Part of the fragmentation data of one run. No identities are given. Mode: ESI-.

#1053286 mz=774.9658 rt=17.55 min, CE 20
59.014 999
141.018 264
259.036 221
282.954 259
306.995 302
311.081 207
322.967 438
340.818 159
347.004 163
364.953 293
369.142 176
446.955 523
446.986 249
447.301 176
501.553 201
528.962 672
610.959 506
715.587 655

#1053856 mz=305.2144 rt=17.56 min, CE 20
59.014 999
60.017 72
79.957 74
80.964 19
88.044 35
101.000 31
141.017 490
155.142 42
168.056 10
193.992 10
222.121 10
255.891 13
261.273 15
287.209 14
290.118 18
305.215 276

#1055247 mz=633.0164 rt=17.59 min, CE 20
48.000 132
112.984 207
114.100 126
141.015 999
223.018 346
265.006 235
266.007 233
281.045 138
304.994 276
305.021 488
312.769 154
323.905 149
347.012 296
347.082 271
368.926 142
387.001 375
468.944 269
576.010 140

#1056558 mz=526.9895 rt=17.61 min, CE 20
59.014 354
101.003 334
108.978 298
125.096 293
141.015 999
183.006 477
194.957 330
223.018 464
240.963 424
261.856 362
263.874 384
283.182 334
297.151 484
332.275 273
347.004 540
363.250 316
466.404 671
507.958 368

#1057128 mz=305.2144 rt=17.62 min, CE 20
59.014 999
79.956 43
87.985 12
141.015 320
142.019 15
163.186 19
201.129 22
255.986 11
305.216 272

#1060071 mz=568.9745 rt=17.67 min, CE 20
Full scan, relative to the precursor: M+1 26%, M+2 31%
59.013 198
116.976 110
143.993 301
183.006 316
198.973 230
211.879 164
240.961 345
257.832 268
306.995 156
322.935 122
322.965 999
331.199 190
337.866 149
338.877 167
370.723 240
404.998 206
446.978 121
518.879 118

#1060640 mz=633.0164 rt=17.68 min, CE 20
68.995 147
112.985 390
141.017 699
170.053 121
183.004 262
197.035 125
202.763 132
223.020 465
265.006 632
266.012 135
303.038 102
305.019 520
347.011 999
353.181 122
469.008 216
469.027 250
550.413 139
551.254 175

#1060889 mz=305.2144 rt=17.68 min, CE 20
59.014 999
60.975 23
64.969 15
79.957 50
101.000 16
109.992 12
111.859 15
141.016 548
142.018 12
259.204 23
305.214 266

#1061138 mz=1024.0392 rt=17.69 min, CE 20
102.975 999
103.001 400
141.015 411
143.990 272
223.019 269
282.305 174
357.928 260
469.946 536
581.957 499
597.694 219
599.641 185
603.955 355
613.945 215
691.871 342
693.967 289
789.992 276
827.989 269
963.811 167

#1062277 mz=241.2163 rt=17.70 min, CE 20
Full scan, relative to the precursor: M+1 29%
42.997 48
59.014 999
61.989 412
68.991 126
97.960 164
112.039 261
177.094 162
180.962 209
183.001 232
223.164 250
223.203 359
241.216 700

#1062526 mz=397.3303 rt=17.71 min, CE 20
59.014 231
69.059 80
83.051 999
99.008 209
225.822 39
256.220 185
258.188 47
270.149 60
293.180 109
301.292 157
307.141 121
312.168 121
315.257 223
324.323 58
339.197 354
360.241 56
365.207 162
397.328 135

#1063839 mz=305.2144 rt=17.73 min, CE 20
59.014 999
70.927 16
79.957 139
80.964 18
97.881 17
101.000 11
141.016 331
141.096 12
147.044 12
152.930 28
152.999 22
173.203 35
227.770 14
261.188 21
305.215 348

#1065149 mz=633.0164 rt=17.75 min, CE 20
108.130 154
141.014 847
223.019 946
259.963 218
265.006 642
265.197 132
291.350 105
305.002 999
305.020 437
306.323 156
324.837 181
347.011 802
387.000 197
387.210 171
429.008 121
469.900 108
470.006 164
627.851 107

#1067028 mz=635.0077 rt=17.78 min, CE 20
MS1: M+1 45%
141.015 291
276.323 268
294.246 311
304.983 336
306.990 999
328.278 289
347.011 294
347.049 252
368.701 401
369.972 356
388.989 517
399.200 438
416.349 536
453.385 232
471.003 345
509.912 546
531.365 267
577.955 287

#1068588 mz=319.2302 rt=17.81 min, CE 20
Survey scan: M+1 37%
45.018 86
59.014 368
61.987 105
79.957 157
101.000 268
110.956 48
117.918 33
119.051 66
141.018 81
154.943 105
230.205 141
237.995 145
268.256 95
269.331 39
294.157 115
312.978 60
319.230 999

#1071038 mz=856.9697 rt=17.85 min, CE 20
119.947 999
141.014 310
194.845 315
303.903 289
464.776 251
484.963 398
501.362 375
578.966 287
595.004 579
595.029 308
610.935 450
649.003 908
660.936 367
676.997 440
687.080 422
731.008 280
759.007 341
774.963 767

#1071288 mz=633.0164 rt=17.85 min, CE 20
59.013 136
104.008 142
112.982 238
141.016 449
223.020 214
230.870 117
305.015 999
305.057 197
306.023 149
347.009 898
374.248 166
385.827 149
386.998 155
387.025 240
429.015 225
469.010 317
541.748 179
593.338 132

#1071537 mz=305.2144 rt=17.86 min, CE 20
59.014 999
60.018 16
61.986 13
79.957 85
101.000 47
119.835 16
137.068 29
141.017 378
141.088 30
166.026 21
181.126 23
236.298 11
305.214 427

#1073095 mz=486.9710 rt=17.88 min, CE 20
100.967 218
116.971 999
122.119 164
132.145 199
141.018 280
158.961 457
163.164 169
206.059 192
240.941 170
240.963 289
241.946 174
280.992 262
322.992 562
345.142 199
364.922 154
367.027 155
403.274 414
432.131 163

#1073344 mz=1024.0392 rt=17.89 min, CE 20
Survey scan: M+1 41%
61.986 283
102.974 999
141.018 442
143.993 685
341.935 194
357.931 354
368.241 429
469.938 696
581.958 352
603.957 479
693.975 595
789.961 230
838.252 205
897.996 183
899.029 223
947.953 315
966.030 223
979.991 196

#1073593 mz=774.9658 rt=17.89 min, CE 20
59.014 999
112.986 200
255.231 294
255.314 176
261.188 147
325.181 247
365.266 172
388.897 180
412.382 206
446.956 482
528.963 138
594.029 150
610.996 169
648.993 190
686.934 173
715.589 421
742.914 196
752.883 128

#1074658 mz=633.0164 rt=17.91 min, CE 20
112.982 221
141.017 957
183.002 291
223.021 456
265.005 569
305.000 656
305.024 999
347.010 741
347.043 408
348.015 154
387.002 645
429.016 303
444.887 192
469.004 412
492.001 240
559.705 161
567.666 155
607.383 180

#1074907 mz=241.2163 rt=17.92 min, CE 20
59.015 694
76.956 433
92.027 83
133.026 231
223.174 236
227.053 208
238.065 314
241.216 999

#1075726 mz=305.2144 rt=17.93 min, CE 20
41.921 16
59.014 999
59.934 14
60.016 19
79.958 94
80.964 21
100.996 16
107.085 36
124.983 19
141.016 422
142.022 14
142.180 16
203.144 12
228.006 12
305.214 316

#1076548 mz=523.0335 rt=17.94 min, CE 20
59.014 163
101.001 120
128.055 215
129.847 75
141.017 999
183.005 145
188.223 77
194.050 138
195.025 141
195.204 79
223.017 173
277.004 246
277.060 161
306.361 72
319.012 114
359.029 146
442.895 70
462.412 137

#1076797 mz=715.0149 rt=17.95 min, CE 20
61.989 834
141.017 685
224.130 374
248.170 328
305.023 769
324.673 999
347.010 887
371.984 536
379.942 363
386.971 523
387.026 863
428.987 329
429.014 807
467.334 299
469.005 980
520.844 321
632.946 398
687.098 451

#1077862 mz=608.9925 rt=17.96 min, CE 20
66.017 107
116.973 244
141.017 257
142.877 88
158.961 129
183.004 217
265.005 547
280.958 175
281.016 63
297.750 67
305.026 77
319.016 87
337.081 94
347.011 999
400.653 60
429.016 78
444.959 129
462.906 60

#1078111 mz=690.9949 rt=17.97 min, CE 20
114.993 156
141.015 397
157.013 179
167.007 341
171.989 204
183.006 199
250.731 142
265.006 626
269.047 174
319.019 237
321.034 265
347.012 999
351.329 187
429.011 120
450.991 146
511.018 404
608.345 249
652.125 135

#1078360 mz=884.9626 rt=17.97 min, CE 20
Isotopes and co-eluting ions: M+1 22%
100.965 168
141.014 253
143.992 148
237.994 157
435.728 201
443.173 186
475.676 140
556.948 128
584.632 142
638.948 137
666.080 134
706.952 125
720.957 547
802.878 202
802.958 999
811.090 171
824.274 133
884.968 332

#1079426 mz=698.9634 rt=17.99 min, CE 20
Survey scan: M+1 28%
118.920 176
266.977 150
306.994 478
322.825 128
359.182 168
388.997 282
410.964 100
430.989 999
436.977 96
452.904 110
471.007 138
472.933 84
512.995 610
514.858 141
569.929 112
594.801 143
594.988 107
602.270 204

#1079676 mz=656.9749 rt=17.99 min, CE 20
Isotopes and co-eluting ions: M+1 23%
59.013 140
141.014 339
265.009 365
276.254 156
306.994 999
328.939 185
347.010 334
348.112 199
366.922 330
385.169 124
388.998 372
453.257 156
470.903 186
471.005 910
484.283 172
519.053 232
559.508 156
575.509 165

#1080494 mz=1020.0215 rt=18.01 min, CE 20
65.097 71
98.029 79
99.023 999
118.927 103
267.062 104
306.990 45
307.945 81
318.722 65
361.967 78
533.129 73
590.673 84
773.456 62
790.812 70
818.710 52
840.005 57
886.673 52
908.410 90
958.045 46

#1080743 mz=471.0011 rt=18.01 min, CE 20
61.988 541
101.129 108
117.898 156
127.052 471
141.016 819
143.022 130
183.002 336
196.164 156
197.119 245
224.989 365
242.936 231
265.004 117
280.085 230
284.921 548
303.026 157
306.999 114
410.281 204
451.328 999

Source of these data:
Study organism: Mesocricetus auratus
Acquired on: Agilent 6545 QTOF
Preparation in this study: Right brain hemisphere snap-frozen, lipids extracted at CEMBIO; reversed-phase UHPLC (Poroshell 120 EC-C18) with Agilent 6545 QTOF-MS, positive and negative ESI, iterative MS/MS.
Sample: material: Brain; chromatography: Reversed phase; Agilent InfinityLab Poroshell 120 EC-C18 (100 x 3mm,2.7um)
Project: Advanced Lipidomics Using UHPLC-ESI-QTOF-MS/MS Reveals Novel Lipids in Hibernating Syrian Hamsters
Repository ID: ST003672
